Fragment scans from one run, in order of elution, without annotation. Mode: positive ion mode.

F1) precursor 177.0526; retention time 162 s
95.0437 43
103.0438 48
103.0502 100
103.0567 94
103.0631 42
104.0584 41
108.0676 37
108.0742 67
108.0808 70
108.0874 51
110.0706 35
121.0594 54
121.0664 43
132.0450 35

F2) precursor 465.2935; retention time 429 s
123.1154 32
139.1063 22
151.0290 100
152.1080 19
163.0768 33
169.0426 73
200.0751 32
225.0552 19
239.1605 22
251.1418 19
252.1291 33
267.1398 23
275.1080 19
368.2285 26

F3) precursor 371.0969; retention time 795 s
95.0807 14
101.0676 14
102.1366 28
120.0760 19
163.1496 14
200.0659 52
216.0295 19
216.0668 100
217.0575 19
226.0755 21
259.1043 15
285.0127 19
368.4232 84
369.4234 37

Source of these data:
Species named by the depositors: Fungi
Mass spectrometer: micrOTOF
Preparation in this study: Crude extracts of fungal pure cultures analysed by UPLC-HR-ESI-MS/MS on a micrOTOF instrument.
Material: crude extract of pure culture
Method: UPLC-HR-ESI-MS/MS micrOTOF
Setting: root endosphere of plants, Europe
Data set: Metabolomics-based chemotaxonomy of root endophytic fungi - UPLC-HR-ESI-MS/MS dataset
